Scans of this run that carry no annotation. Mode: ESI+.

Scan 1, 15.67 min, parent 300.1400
283.1823 / 100.00
282.2716 / 63.09
239.9452 / 32.01
241.0637 / 16.64
168.0808 / 9.28
108.9462 / 9.22
245.0560 / 8.77
225.0893 / 6.90
200.1927 / 6.83
169.0424 / 6.35

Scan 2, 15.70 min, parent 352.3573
173.0635 / 100.00
334.2790 / 91.70
335.3169 / 90.08
220.1512 / 87.77
218.2307 / 30.67
171.0594 / 26.67
222.1477 / 25.60
279.1988 / 24.34
293.2392 / 22.56
316.2690 / 21.10

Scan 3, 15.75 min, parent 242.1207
225.1823 / 100.00
224.2102 / 99.80
181.9537 / 64.31
199.9438 / 30.18
206.1960 / 15.73
156.0981 / 14.04
111.0809 / 10.72
174.1341 / 9.07
172.1258 / 8.62
182.9742 / 7.40

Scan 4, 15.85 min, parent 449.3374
431.2910 / 100.00
389.0857 / 29.37
440.3347 / 21.47
391.2592 / 19.40
407.3130 / 16.13
369.2189 / 14.39
291.3364 / 14.38
337.0181 / 13.55
405.0176 / 13.54
393.0221 / 12.72

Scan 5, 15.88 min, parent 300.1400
283.1449 / 100.00
282.2496 / 57.81
242.0496 / 16.64
175.1179 / 13.06
165.1758 / 12.79
125.0998 / 10.15
185.8365 / 8.72
240.9461 / 7.39
184.0134 / 6.26
123.0184 / 6.17

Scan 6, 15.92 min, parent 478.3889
460.1823 / 100.00
461.1836 / 86.87
419.2241 / 31.71
436.9286 / 27.73
391.0998 / 26.17
420.2797 / 20.97
343.1749 / 19.24
167.9236 / 14.67
357.1769 / 14.27
418.3325 / 14.21

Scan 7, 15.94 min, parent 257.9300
240.1218 / 100.00
241.1682 / 46.04
215.0916 / 28.93
215.9648 / 19.60
151.9633 / 18.75
163.9358 / 18.75
199.2296 / 17.99
196.9976 / 17.02
198.0921 / 14.62
137.0766 / 14.53

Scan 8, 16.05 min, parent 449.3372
328.8315 / 100.00
197.0514 / 49.23
122.8396 / 49.01
211.8348 / 48.97
166.1667 / 45.19
123.9885 / 44.90
119.9616 / 43.83
93.0363 / 41.92

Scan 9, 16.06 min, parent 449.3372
431.3203 / 100.00
432.3538 / 30.54
390.2335 / 18.36
389.0833 / 16.32
391.6624 / 14.39
369.0423 / 13.20
290.0880 / 11.58
403.3291 / 11.08
141.0077 / 10.03
413.2651 / 8.62

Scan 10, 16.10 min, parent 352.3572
334.2070 / 100.00
220.1835 / 77.83
218.2493 / 53.63
172.1651 / 47.56
335.2491 / 46.91
173.0703 / 40.51
171.0217 / 40.13
292.0570 / 32.37
219.2249 / 29.58
295.2087 / 26.81

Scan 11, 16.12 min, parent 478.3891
460.3047 / 100.00
461.3544 / 71.53
418.2249 / 43.92
419.1601 / 33.13
391.2531 / 21.92
459.4147 / 17.22
392.9653 / 15.50
343.2196 / 15.14
357.1479 / 11.96
421.3210 / 11.87

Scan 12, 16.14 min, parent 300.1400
283.2079 / 100.00
240.1295 / 89.31
282.3022 / 58.50
254.1244 / 44.68
212.0750 / 33.11
180.1624 / 30.93
265.1357 / 28.42
199.1649 / 23.61
193.8219 / 22.50
198.0363 / 21.55

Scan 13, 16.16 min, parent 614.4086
597.3948 / 100.00
415.2737 / 38.20
596.4489 / 31.39
529.0232 / 13.30
579.3958 / 12.74
341.1794 / 12.04
584.3891 / 10.13
554.3303 / 8.09
530.1265 / 7.67
585.3569 / 6.94

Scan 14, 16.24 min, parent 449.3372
328.8347 / 100.00
357.1657 / 61.29
103.9996 / 59.57
103.1309 / 54.75
281.9443 / 54.44

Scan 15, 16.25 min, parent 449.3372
431.2226 / 100.00
433.0976 / 43.87
389.1390 / 36.87
432.2671 / 35.72
413.3069 / 31.71
440.3242 / 23.29
371.1310 / 13.87
351.1120 / 13.31
363.8817 / 13.28
308.2456 / 12.95

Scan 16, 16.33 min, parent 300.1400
283.2557 / 100.00
282.1908 / 38.33
240.2442 / 33.18
264.9409 / 17.42
258.1902 / 11.29
106.1285 / 9.58
202.1888 / 6.92
179.1474 / 5.99
104.0364 / 5.80
241.0162 / 4.53

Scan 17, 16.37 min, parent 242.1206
200.0097 / 100.00
224.2793 / 97.61
182.0657 / 80.96
225.2017 / 63.04
214.1781 / 41.36
123.1040 / 32.10
128.0602 / 31.59
81.1022 / 26.78
183.1690 / 21.35
186.2331 / 15.30

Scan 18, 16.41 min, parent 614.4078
614.4088 / 100.00
597.4789 / 12.09
415.2201 / 6.27
596.4974 / 3.98
554.2490 / 1.47
529.2062 / 1.28
579.4222 / 1.17
595.7484 / 1.13
227.2017 / 1.10
584.4089 / 1.00

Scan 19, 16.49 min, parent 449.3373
328.8351 / 100.00
337.4052 / 51.75
351.0001 / 50.92
323.1526 / 50.83
406.7751 / 46.43
160.9748 / 45.76
174.8864 / 44.86
312.1165 / 42.48
374.6985 / 42.07
126.8379 / 38.93

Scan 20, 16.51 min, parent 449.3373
431.3198 / 100.00
389.2246 / 47.75
440.7427 / 37.26
432.0215 / 14.84
391.1825 / 13.26
386.2281 / 10.63
406.8660 / 10.61
399.9402 / 10.04
393.3280 / 9.42
364.1028 / 9.37

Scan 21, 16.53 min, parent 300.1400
283.2943 / 100.00
282.2487 / 52.39
258.2561 / 13.77
232.0605 / 13.37
254.2433 / 8.00
283.9983 / 6.95
112.0370 / 5.20
218.8596 / 4.66
146.1114 / 3.73
264.1313 / 3.49

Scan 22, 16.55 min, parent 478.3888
460.2212 / 100.00
461.2352 / 59.13
391.2902 / 29.49
419.1414 / 24.79
418.1118 / 20.54
167.8648 / 14.17
420.2014 / 11.66
343.1497 / 11.39
357.1048 / 9.56
462.1897 / 9.42

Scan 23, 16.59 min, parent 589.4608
531.3867 / 100.00
571.6031 / 69.34
570.9190 / 36.72
529.1863 / 28.20
572.5888 / 16.35
561.0271 / 15.77
452.8876 / 12.74
526.1754 / 12.54
504.2347 / 11.46
543.6120 / 11.24

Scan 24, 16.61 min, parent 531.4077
345.1349 / 100.00
513.2874 / 34.77
273.1259 / 33.18
291.0735 / 28.34
111.0132 / 6.57
167.0331 / 3.10
185.1820 / 2.87
125.1003 / 2.55

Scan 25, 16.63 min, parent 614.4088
597.3558 / 100.00
596.2700 / 45.61
415.1323 / 44.26
529.0349 / 15.16
579.3515 / 13.03
584.3810 / 10.57
227.2266 / 8.22
605.5681 / 7.01
554.7641 / 6.83
572.4435 / 6.45

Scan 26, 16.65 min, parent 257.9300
240.2623 / 100.00
241.1078 / 70.17
213.1085 / 31.10
156.9415 / 27.76
197.1157 / 18.49
113.0635 / 18.21
128.8400 / 17.15
198.0550 / 16.74
214.0210 / 16.64
211.2547 / 15.86

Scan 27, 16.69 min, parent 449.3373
198.0586 / 100.00
191.8845 / 93.07
390.7072 / 92.23
292.9830 / 88.60
257.8008 / 88.43
136.8644 / 86.91
307.1337 / 77.32
123.1280 / 73.40
277.0304 / 70.82

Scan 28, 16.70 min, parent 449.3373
431.2654 / 100.00
432.1952 / 34.64
389.1541 / 33.98
413.2822 / 28.76
389.9741 / 15.95
363.8419 / 14.28
405.3965 / 14.20
391.2668 / 13.35
364.9955 / 11.87
440.4778 / 11.15

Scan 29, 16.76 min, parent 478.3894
460.2802 / 100.00
461.3483 / 75.63
419.1628 / 35.08
391.3403 / 31.35
418.1403 / 18.84
443.1593 / 14.86
420.2486 / 13.23
416.3194 / 12.56
437.0660 / 11.15
343.2074 / 11.12

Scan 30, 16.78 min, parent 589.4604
571.2880 / 100.00
531.2935 / 79.69
529.3837 / 55.81
572.2321 / 32.35
503.8755 / 21.70
409.2661 / 19.90
544.9643 / 18.12
553.3538 / 16.86
453.1310 / 10.61
580.8945 / 10.58

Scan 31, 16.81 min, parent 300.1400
283.2250 / 100.00
242.0296 / 22.85
195.9702 / 21.07
282.1720 / 17.71
254.1894 / 16.82
245.2805 / 15.22
212.2664 / 13.17
255.1698 / 13.07
241.1991 / 12.08
194.2477 / 9.66

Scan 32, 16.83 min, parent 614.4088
597.4922 / 100.00
596.4124 / 39.49
415.2646 / 29.31
584.2762 / 11.91
579.2900 / 10.77
529.1928 / 9.76
554.2831 / 9.25
227.1049 / 9.12
341.2945 / 5.94
572.4424 / 5.61

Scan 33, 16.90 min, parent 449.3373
250.8378 / 100.00
410.7176 / 98.16
307.2566 / 96.92

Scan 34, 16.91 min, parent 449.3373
431.3216 / 100.00
389.3049 / 36.01
432.2943 / 15.66
391.3203 / 14.23
389.9898 / 11.13
407.4994 / 10.47
405.1949 / 9.89
347.0818 / 8.03
387.4416 / 7.82
441.5009 / 6.45

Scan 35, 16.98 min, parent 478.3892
460.1268 / 100.00
461.2771 / 52.64
418.2110 / 22.14
419.0598 / 19.95
420.2515 / 19.15
391.3263 / 18.36
348.3782 / 16.83
343.1736 / 13.46
443.3064 / 11.13
357.1830 / 10.53

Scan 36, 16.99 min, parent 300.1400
283.2271 / 100.00
239.9545 / 62.99
282.0851 / 36.11
167.8318 / 28.76
244.0243 / 17.58
85.9618 / 6.59
156.0484 / 5.82
110.0294 / 5.80
85.0868 / 3.41
242.2582 / 3.29

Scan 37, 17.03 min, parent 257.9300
241.0814 / 100.00
240.1880 / 64.21
214.9341 / 50.10
239.1055 / 34.50
212.0369 / 34.23
198.1494 / 26.98
109.0839 / 22.39
129.1452 / 22.06
217.8513 / 19.24
216.1070 / 14.43

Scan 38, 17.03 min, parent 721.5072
605.3743 / 100.00
549.3142 / 95.82
661.4377 / 88.34
184.0737 / 50.00
371.1651 / 29.30
372.1646 / 29.02
360.7103 / 20.25
238.1789 / 18.49
296.9570 / 18.17
314.3805 / 17.99

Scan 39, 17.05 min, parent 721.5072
661.3973 / 100.00
637.1652 / 19.62
703.5395 / 14.37
636.1818 / 12.74
665.4235 / 10.98
702.7380 / 9.31
675.4660 / 7.03
704.5200 / 6.81
659.9285 / 6.37
662.3775 / 5.90

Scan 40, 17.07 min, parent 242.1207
182.0595 / 100.00
224.2180 / 83.06
200.1579 / 76.17
224.8915 / 43.46
168.0737 / 33.37
206.1708 / 25.90
144.1205 / 12.96
166.1896 / 12.77
184.0289 / 12.77
170.0378 / 12.28

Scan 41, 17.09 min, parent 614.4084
597.3602 / 100.00
415.1526 / 43.75
596.3528 / 39.19
529.0411 / 11.55
579.2510 / 11.24
584.3394 / 9.03
341.2649 / 5.29
554.2380 / 5.07
479.1030 / 5.04
556.2874 / 4.98

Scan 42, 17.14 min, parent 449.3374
431.2939 / 100.00
432.3061 / 25.44
391.2386 / 22.86
389.2859 / 21.12
440.4096 / 17.87
407.2341 / 16.04
225.0892 / 12.02
276.1989 / 11.04
361.2963 / 10.35
349.9791 / 9.84

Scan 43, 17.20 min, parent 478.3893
460.2911 / 100.00
461.1954 / 48.83
391.2925 / 23.01
343.1315 / 15.95
420.3204 / 15.73
418.1909 / 15.70
358.1904 / 12.10
419.1650 / 11.40
349.2805 / 8.50
437.1048 / 7.51

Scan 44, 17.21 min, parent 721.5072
605.3765 / 100.00
549.3123 / 70.80
661.4396 / 63.05
493.2495 / 28.44
184.0734 / 28.25
371.1607 / 20.89
373.1576 / 15.89
372.1644 / 13.73
357.1455 / 13.60
206.2410 / 12.63

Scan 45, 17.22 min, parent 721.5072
661.3536 / 100.00
703.5807 / 29.98
636.3371 / 17.26
665.4519 / 13.95
702.6835 / 12.74
663.5631 / 8.92
704.4956 / 7.44
387.2424 / 6.23
662.1951 / 6.01
595.2254 / 5.60

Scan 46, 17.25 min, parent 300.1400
283.0809 / 100.00
282.2481 / 64.06
200.0730 / 18.33
110.9982 / 14.25
226.2238 / 14.14
222.2816 / 11.28
240.2534 / 10.99
198.9169 / 9.91
272.3059 / 7.93
236.9536 / 7.85

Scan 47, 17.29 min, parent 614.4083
597.3778 / 100.00
415.1453 / 39.80
596.4333 / 28.81
579.1783 / 17.91
341.1516 / 9.41
554.2652 / 9.24
556.3466 / 8.33
529.1334 / 7.90
584.3971 / 6.86
227.2240 / 6.40

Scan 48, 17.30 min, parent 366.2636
320.2949 / 100.00
321.2982 / 39.03
284.2939 / 25.29
349.3481 / 18.19
331.3353 / 15.15
324.8488 / 14.20
109.1007 / 9.14
128.1037 / 8.11
204.9394 / 7.21
149.1325 / 6.54

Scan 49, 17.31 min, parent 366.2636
349.3394 / 100.00
348.2065 / 47.09
320.3229 / 32.06
331.3914 / 23.60
306.2401 / 15.94
322.2455 / 12.96
330.2290 / 11.69
308.2003 / 10.06
307.2690 / 7.54
149.0787 / 7.50

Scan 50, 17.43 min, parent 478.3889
460.3383 / 100.00
461.3987 / 37.92
391.1245 / 31.59
419.2319 / 18.74
418.1249 / 17.13
343.0987 / 15.06
393.1307 / 12.47
420.2533 / 11.14
405.1285 / 9.67
349.1612 / 9.59

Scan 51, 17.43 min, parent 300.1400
282.1752 / 100.00
283.1517 / 80.62
241.1137 / 52.98
272.2141 / 33.08
239.2959 / 31.05
240.2242 / 28.42
242.0881 / 21.29
168.0927 / 16.39
97.0482 / 15.52
245.2559 / 14.47

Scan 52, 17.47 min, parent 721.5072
661.2913 / 100.00
636.2049 / 85.17
703.4612 / 84.34
704.5017 / 63.10
663.5151 / 37.80
685.1572 / 37.04
637.0805 / 31.41
371.1547 / 25.66
658.9457 / 24.64
658.1202 / 22.77

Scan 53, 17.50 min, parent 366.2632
320.2951 / 100.00
321.2980 / 40.28
284.2950 / 25.34
324.8512 / 20.29
331.3338 / 18.68
349.3494 / 16.20
204.9394 / 11.66
95.0849 / 9.53
306.8345 / 7.80
97.1008 / 7.56

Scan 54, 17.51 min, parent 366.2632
349.2834 / 100.00
348.3317 / 80.08
331.3879 / 54.69
320.2768 / 30.57
306.1128 / 23.80
282.2874 / 17.91
279.1652 / 17.13
284.1891 / 16.00
325.1542 / 14.95
254.0595 / 13.82

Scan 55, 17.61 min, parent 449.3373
431.3030 / 100.00
440.3334 / 23.50
391.2238 / 20.56
389.2865 / 20.04
408.3036 / 13.79
413.2898 / 12.99
432.2520 / 12.49
364.0422 / 10.89
407.2291 / 10.72
137.0607 / 10.17

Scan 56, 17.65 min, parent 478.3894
460.3235 / 100.00
461.2464 / 46.80
391.3018 / 27.93
418.2505 / 27.93
393.0460 / 20.25
419.1700 / 15.36
420.2227 / 14.61
478.3911 / 12.19
357.1548 / 11.85
432.7521 / 11.52

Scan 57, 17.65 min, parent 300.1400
283.1422 / 100.00
282.0208 / 80.22
266.1458 / 22.16
254.2843 / 19.49
291.1067 / 19.12
176.9883 / 15.95
185.0538 / 12.93
252.2735 / 11.51
245.0927 / 11.25
242.1422 / 9.96

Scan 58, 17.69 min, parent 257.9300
240.0863 / 100.00
241.0646 / 94.68
239.2434 / 83.11
215.0153 / 61.13
198.1241 / 29.49
217.1658 / 25.46
216.2097 / 24.22
230.1411 / 22.73
197.1653 / 21.78
156.1234 / 19.17

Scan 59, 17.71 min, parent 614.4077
597.4015 / 100.00
596.4442 / 43.57
415.2688 / 39.38
579.3785 / 12.67
529.1183 / 12.52
584.4337 / 12.22
341.3045 / 10.68
585.4148 / 8.60
554.1970 / 6.37
572.5121 / 6.18

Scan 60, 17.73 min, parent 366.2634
320.2954 / 100.00
321.2983 / 44.41
284.2938 / 26.03
324.8513 / 18.17
331.3353 / 14.84
97.1010 / 12.84
349.3415 / 10.33
177.1637 / 9.21
279.0656 / 8.46
123.1176 / 8.36

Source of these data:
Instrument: LTQ Velos ETD
Study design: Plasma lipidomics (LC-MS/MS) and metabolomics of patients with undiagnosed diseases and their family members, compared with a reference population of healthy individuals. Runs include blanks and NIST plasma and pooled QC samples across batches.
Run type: blank
Method: LC-MS/MS lipidomics, positive mode
Project: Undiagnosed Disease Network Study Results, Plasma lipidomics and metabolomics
